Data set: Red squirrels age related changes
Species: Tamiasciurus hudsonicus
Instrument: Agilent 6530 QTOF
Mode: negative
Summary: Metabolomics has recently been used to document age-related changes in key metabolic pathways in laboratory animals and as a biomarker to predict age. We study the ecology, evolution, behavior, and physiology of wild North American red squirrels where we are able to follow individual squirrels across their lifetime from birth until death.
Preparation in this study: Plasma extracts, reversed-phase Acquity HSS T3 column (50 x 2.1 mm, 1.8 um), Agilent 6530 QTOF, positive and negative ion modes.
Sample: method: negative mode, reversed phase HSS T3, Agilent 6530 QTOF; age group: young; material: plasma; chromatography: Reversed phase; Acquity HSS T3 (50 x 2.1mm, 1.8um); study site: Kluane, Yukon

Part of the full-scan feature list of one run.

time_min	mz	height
22.88	879.662	4.4e3
22.88	363.209	4.4e3
22.88	400.159	4.3e3
22.88	414.124	4.1e3
22.88	653.399	4.0e3
22.88	764.614	3.9e3
22.88	372.142	3.9e3
22.88	534.323	3.8e3
22.88	863.579	3.6e3
22.88	805.660	3.6e3
22.88	722.439	3.5e3
22.88	603.371	3.5e3
22.88	191.860	3.5e3
22.88	652.537	3.5e3
22.88	495.365	3.2e3
22.88	420.158	3.1e3
22.88	215.033	3.1e3
22.88	193.858	3.0e3
22.88	132.940	2.9e3
22.88	726.397	2.8e3
22.88	153.869	2.8e3
22.88	325.212	2.6e3
22.88	371.159	2.4e3
22.88	593.412	2.3e3
22.88	390.131	2.2e3
22.88	435.300	2.2e3
22.88	891.616	2.1e3
22.88	443.162	2.0e3
22.88	659.400	2.0e3
22.88	601.736	2.0e3
22.88	660.407	1.9e3
22.88	450.166	1.9e3
22.88	941.638	1.8e3
22.88	453.354	1.7e3
22.88	441.229	1.6e3
22.88	857.521	1.6e3
22.88	943.677	1.6e3
22.88	101.024	1.5e3
22.88	850.654	1.5e3
22.88	708.421	1.5e3
22.88	386.184	1.4e3
22.88	668.411	1.4e3
22.88	488.160	1.4e3
22.88	358.165	1.4e3
22.88	982.610	1.4e3
22.88	354.160	1.4e3
22.88	622.374	1.3e3
22.88	719.440	1.3e3
22.88	778.589	1.3e3
22.88	788.536	1.3e3
22.88	506.143	1.2e3
22.88	968.622	1.2e3
22.88	899.663	1.2e3
22.89	613.399	6.1e3
22.89	669.428	5.3e3
22.89	684.444	4.6e3
22.89	365.225	4.1e3
22.89	591.414	3.5e3
22.89	459.198	3.4e3
22.89	128.949	3.1e3
22.89	483.301	3.1e3
22.89	592.408	3.0e3
22.89	381.106	2.7e3
22.89	628.395	2.7e3
22.89	502.177	2.5e3
22.89	401.162	2.1e3
22.89	947.653	2.0e3
22.89	449.165	2.0e3
22.89	131.047	1.9e3
22.89	405.279	1.8e3
22.89	729.393	1.8e3
22.89	737.423	1.8e3
22.89	624.432	1.7e3
22.89	371.233	1.7e3
22.89	155.865	1.7e3
22.89	706.413	1.7e3
22.89	115.921	1.6e3
22.89	485.301	1.5e3
22.89	339.150	1.5e3
22.89	386.191	1.4e3
22.89	625.437	1.4e3
22.89	681.388	1.4e3
22.89	632.389	1.4e3
22.89	758.406	1.4e3
22.89	423.150	1.3e3
22.89	633.393	1.3e3
22.89	410.168	1.3e3
22.89	682.416	1.3e3
22.89	451.164	1.2e3
22.89	655.387	1.2e3
22.89	701.593	1.2e3
22.89	585.391	1.2e3
22.90	459.194	3.8e3
22.90	599.360	3.8e3
22.90	607.389	2.9e3
22.90	605.370	2.8e3
22.90	464.182	1.7e3
22.90	581.364	1.6e3
22.90	817.623	1.3e3
22.90	135.896	1.2e3
22.90	731.402	1.2e3
22.91	383.106	3.2e3
22.91	437.326	2.6e3
22.91	370.185	2.4e3
22.91	385.103	2.0e3
22.92	407.316	7.6e3
22.92	403.165	6.8e3
22.92	384.163	6.2e3
22.92	393.136	4.9e3
22.92	405.170	4.8e3
22.92	395.134	3.1e3
22.92	527.182	1.3e3
22.93	471.156	1.7e3
22.93	132.870	1.7e3
22.93	374.234	1.6e3
22.93	478.199	1.6e3
22.94	421.154	2.3e3
22.94	671.433	1.2e3
22.95	711.452	3.7e3
22.95	435.184	2.6e3
22.95	98.939	2.5e3
22.95	380.174	1.6e3
22.95	677.467	1.5e3
22.95	713.431	1.4e3
22.96	355.266	7.1e3
22.96	721.460	6.5e3
22.96	468.182	5.0e3
22.96	409.121	4.2e3
22.96	644.440	4.2e3
22.96	613.522	4.0e3
22.96	748.452	3.8e3
22.96	461.314	3.7e3
22.96	715.444	3.3e3
22.96	502.174	3.2e3
22.96	969.665	2.6e3
22.96	416.145	2.5e3
22.96	313.171	2.3e3
22.96	843.637	2.0e3
22.96	685.420	2.0e3
22.96	758.458	1.8e3
22.96	384.177	1.6e3
22.96	940.689	1.6e3
22.96	789.451	1.4e3
22.96	102.945	1.4e3
22.96	947.687	1.4e3
22.96	804.603	1.3e3
22.96	441.253	1.3e3
22.96	447.348	1.2e3
22.96	695.438	1.2e3
22.97	957.711	7.7e3
22.97	662.424	7.6e3
22.97	665.431	7.3e3
22.97	926.703	6.9e3
22.97	951.694	6.0e3
22.97	883.709	5.9e3
22.97	458.154	5.9e3
22.97	704.428	5.7e3
22.97	191.860	5.1e3
22.97	398.159	5.1e3
22.97	426.172	5.0e3
22.97	193.857	4.9e3
22.97	643.445	4.8e3
22.97	215.033	4.1e3
22.97	752.407	3.8e3
22.97	407.122	3.6e3
22.97	680.429	3.4e3
22.97	446.088	3.3e3
22.97	305.180	3.1e3
22.97	645.442	3.1e3
22.97	473.364	3.0e3
22.97	118.925	2.8e3
22.97	684.421	2.7e3
22.97	857.516	2.7e3
22.97	179.056	2.6e3
22.97	994.715	2.6e3
22.97	409.184	2.6e3
22.97	460.152	2.5e3
22.97	117.929	2.2e3
22.97	727.607	2.2e3
22.97	448.168	2.1e3
22.97	411.347	2.1e3
22.97	676.464	2.0e3
22.97	682.427	1.9e3
22.97	688.452	1.9e3
22.97	788.543	1.8e3
22.97	899.678	1.8e3
22.97	941.684	1.7e3
22.97	930.697	1.6e3
22.97	447.174	1.5e3
22.97	812.449	1.4e3
22.97	998.686	1.3e3
22.97	385.255	1.2e3
22.98	134.894	7.0e3
22.98	407.193	6.7e3
22.98	905.830	6.2e3
22.98	669.578	5.7e3
22.98	655.405	4.4e3
22.98	153.868	2.6e3
22.98	686.418	1.6e3
22.98	155.866	1.6e3
